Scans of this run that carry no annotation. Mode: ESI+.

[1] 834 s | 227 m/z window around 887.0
|m/z|Relative|
|:-:|:-:|
|80.9555|201|
|81.0775|164|
|83.0933|98|
|86.1035|115|
|87.0503|198|
|89.0661|301|
|91.0597|100|
|93.0744|123|
|95.0901|199|
|96.9254|240|
|97.0684|129|
|100.1158|113|
|101.0624|238|
|103.0780|135|
|107.0871|136|
|109.1015|123|
|112.8961|207|
|115.0757|120|
|117.0914|98|
|119.0859|101|
|121.1016|136|
|123.0809|103|
|123.0920|175|
|128.9539|1000|
|133.0863|88|
|135.1172|114|
|144.9279|179|
|147.0033|150|
|149.0714|114|
|155.0707|142|
|164.9211|599|
|180.8952|124|
|209.1654|147|
|210.1496|213|
|306.8517|88|
|343.1323|192|

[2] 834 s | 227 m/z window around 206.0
|m/z|Relative|
|:-:|:-:|
|51.0234|66|
|53.0026|33|
|53.0391|43|
|55.0547|187|
|57.0703|224|
|59.0495|35|
|59.0607|39|
|63.0232|70|
|65.0389|402|
|67.0545|56|
|69.0701|51|
|78.9993|41|
|79.0592|66|
|81.0774|60|
|83.0569|37|
|83.0932|80|
|91.0596|367|
|93.0743|37|
|95.0536|90|
|95.0900|51|
|98.9877|249|
|100.1157|590|
|101.0622|82|
|105.0349|76|
|105.0713|41|
|109.1014|45|
|111.0443|135|
|115.0545|33|
|121.0287|131|
|121.0398|64|
|129.0549|120|
|133.0287|45|
|135.0443|54|
|149.0237|1000|
|150.0270|92|
|163.0393|143|

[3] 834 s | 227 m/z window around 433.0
|m/z|Relative|
|:-:|:-:|
|55.0546|1000|
|56.0580|43|
|57.0703|87|
|59.0608|47|
|67.0545|83|
|69.0701|59|
|79.0592|62|
|81.0774|89|
|82.0727|112|
|83.0568|113|
|83.0932|286|
|91.0596|124|
|93.0743|40|
|95.0536|46|
|95.0900|55|
|98.1000|49|
|98.9877|292|
|100.0793|102|
|100.1157|813|
|101.1180|58|
|105.0713|59|
|110.0603|40|
|111.0443|139|
|163.0755|39|
|163.6441|36|
|182.1543|153|
|209.1651|45|
|210.1493|229|
|213.1784|47|
|227.1758|104|
|228.1598|44|
|242.1757|43|
|337.2127|49|
|343.3072|93|
|369.2395|47|
|423.2475|42|

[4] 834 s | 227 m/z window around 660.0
|m/z|Relative|
|:-:|:-:|
|55.0546|129|
|57.0703|30|
|59.0495|51|
|67.0545|20|
|69.0701|23|
|81.0774|29|
|82.0727|25|
|83.0932|152|
|89.0660|24|
|95.0900|20|
|98.1000|24|
|100.0793|61|
|100.1156|1000|
|101.1179|65|
|110.0602|42|
|111.0443|119|
|112.0759|38|
|126.0916|25|
|127.0868|33|
|128.0708|121|
|128.9537|39|
|139.0869|67|
|140.0708|52|
|182.1543|466|
|183.1578|57|
|209.1652|201|
|210.1492|327|
|211.1528|41|
|226.1917|57|
|227.1758|25|

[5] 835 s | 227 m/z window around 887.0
|m/z|Relative|
|:-:|:-:|
|73.0286|102|
|80.9555|218|
|81.0775|211|
|83.0933|118|
|86.1035|136|
|87.0503|215|
|89.0660|382|
|91.0596|118|
|93.0744|126|
|95.0901|219|
|96.9254|266|
|97.0684|145|
|100.1158|142|
|101.0623|266|
|103.0780|147|
|107.0871|152|
|109.1015|152|
|112.8960|229|
|115.0757|152|
|117.0913|132|
|119.0859|105|
|121.1016|130|
|123.0808|103|
|123.0920|193|
|128.9539|1000|
|133.0863|104|
|135.1172|133|
|144.9279|183|
|147.0033|154|
|149.0714|150|
|155.0706|138|
|164.9211|626|
|180.8949|118|
|209.1654|160|
|210.1495|212|
|343.1324|164|

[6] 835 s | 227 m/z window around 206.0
|m/z|Relative|
|:-:|:-:|
|51.0234|60|
|53.0026|42|
|53.0390|51|
|55.0546|223|
|57.0702|238|
|59.0607|37|
|63.0232|71|
|65.0388|402|
|67.0544|53|
|69.0701|47|
|77.0410|38|
|78.9993|42|
|79.0592|62|
|81.0774|57|
|83.0568|54|
|83.0932|75|
|91.0596|392|
|93.0380|36|
|95.0536|93|
|95.0900|52|
|98.9877|214|
|100.1156|635|
|101.0622|99|
|101.1180|40|
|105.0349|91|
|105.0713|39|
|109.1014|49|
|111.0442|178|
|121.0287|142|
|121.0399|59|
|129.0548|149|
|133.0286|43|
|135.0443|62|
|149.0236|1000|
|150.0269|86|
|163.0392|159|

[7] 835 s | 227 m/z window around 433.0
|m/z|Relative|
|:-:|:-:|
|55.0546|1000|
|56.0580|50|
|57.0702|87|
|59.0607|55|
|67.0545|88|
|69.0701|51|
|79.0592|69|
|81.0774|85|
|82.0727|119|
|83.0568|114|
|83.0932|301|
|91.0596|114|
|93.0743|45|
|95.0537|39|
|95.0900|55|
|98.1000|47|
|98.9877|295|
|100.0793|102|
|100.1156|868|
|101.1179|58|
|105.0713|72|
|110.0603|41|
|111.0443|151|
|163.0756|41|
|163.6439|38|
|182.1544|181|
|209.1651|45|
|210.1492|230|
|213.1782|55|
|227.1757|93|
|228.1598|38|
|242.1754|53|
|337.2122|50|
|343.3072|104|
|369.2387|38|
|423.2469|47|

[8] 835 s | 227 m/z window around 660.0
|m/z|Relative|
|:-:|:-:|
|55.0546|116|
|57.0703|29|
|59.0495|51|
|69.0701|21|
|70.0653|21|
|81.0774|27|
|82.0727|27|
|83.0932|161|
|89.0659|21|
|95.0900|21|
|98.0999|21|
|100.0793|61|
|100.1157|1000|
|101.1179|62|
|103.0415|21|
|110.0603|38|
|111.0443|125|
|112.0759|36|
|117.1389|20|
|126.0916|24|
|127.0868|27|
|128.0708|120|
|128.9538|39|
|139.0869|74|
|140.0709|56|
|182.1543|502|
|183.1578|57|
|209.1653|218|
|210.1493|334|
|211.1527|42|
|226.1918|65|
|227.1757|25|

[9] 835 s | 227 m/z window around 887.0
|m/z|Relative|
|:-:|:-:|
|73.0287|90|
|80.9554|199|
|81.0775|174|
|83.0933|115|
|86.1035|114|
|87.0503|210|
|89.0660|353|
|91.0597|105|
|93.0744|128|
|95.0901|182|
|96.9254|233|
|97.0684|137|
|100.1158|125|
|101.0623|257|
|103.0779|133|
|107.0870|160|
|109.1015|148|
|112.8960|225|
|115.0757|124|
|117.0913|103|
|119.0859|97|
|121.1015|126|
|123.0808|96|
|123.0920|190|
|128.9538|1000|
|133.0862|118|
|135.1172|139|
|144.9279|181|
|147.0033|143|
|149.0714|129|
|155.0707|133|
|164.9211|562|
|180.8950|109|
|209.1653|143|
|210.1495|220|
|343.1324|104|

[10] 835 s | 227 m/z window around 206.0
|m/z|Relative|
|:-:|:-:|
|51.0234|77|
|53.0026|52|
|53.0390|59|
|55.0546|270|
|57.0703|256|
|59.0495|52|
|59.0607|45|
|63.0232|88|
|65.0389|465|
|67.0545|66|
|69.0701|50|
|78.9993|46|
|79.0592|87|
|81.0774|72|
|83.0568|70|
|83.0932|94|
|91.0596|516|
|93.0379|47|
|95.0536|102|
|95.0900|63|
|98.9877|260|
|100.1157|729|
|101.0623|133|
|101.1179|43|
|105.0350|95|
|105.0713|60|
|109.1014|48|
|111.0443|236|
|115.0545|44|
|121.0287|155|
|121.0398|71|
|129.0548|224|
|135.0443|47|
|149.0236|1000|
|150.0270|102|
|163.0392|162|

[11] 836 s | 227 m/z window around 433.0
|m/z|Relative|
|:-:|:-:|
|55.0546|1000|
|56.0580|39|
|57.0703|69|
|59.0607|54|
|67.0545|76|
|69.0701|61|
|79.0592|67|
|81.0774|91|
|82.0727|121|
|83.0568|113|
|83.0932|293|
|91.0596|117|
|95.0536|42|
|95.0901|61|
|98.1000|55|
|98.9878|294|
|100.0793|112|
|100.1157|874|
|101.1179|59|
|105.0713|63|
|110.0602|42|
|111.0443|136|
|163.0756|53|
|163.6440|47|
|182.1544|181|
|209.1651|51|
|210.1493|253|
|213.1783|61|
|227.1758|109|
|228.1600|53|
|242.1755|61|
|337.2126|51|
|343.3073|104|
|369.2395|45|
|409.2314|42|
|423.2466|38|

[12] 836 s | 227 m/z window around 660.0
|m/z|Relative|
|:-:|:-:|
|55.0546|119|
|57.0703|24|
|59.0495|51|
|59.0607|24|
|67.0545|22|
|69.0701|24|
|81.0774|27|
|82.0727|24|
|83.0932|152|
|89.0659|25|
|95.0900|21|
|100.0793|62|
|100.1156|1000|
|101.1179|61|
|110.0603|40|
|111.0443|120|
|112.0759|29|
|117.1388|21|
|126.0916|26|
|127.0868|32|
|128.0708|120|
|128.9537|39|
|139.0869|75|
|140.0709|63|
|182.1543|504|
|183.1577|56|
|192.1387|24|
|209.1653|199|
|210.1492|330|
|211.1528|40|
|226.1917|56|
|227.1758|25|

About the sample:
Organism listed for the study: Air samples (PM2.5)
MS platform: Q Exactive HF-X
Preparation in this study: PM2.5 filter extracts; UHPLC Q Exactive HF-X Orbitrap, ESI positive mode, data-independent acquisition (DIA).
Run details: setting: ambient air, Maldives; material: PM2.5 air sample; method: Q Exactive HF-X Orbitrap, ESI positive, DIA
Title: MCOH LC-Orbitrap HRMS ESI+ POC Dataset
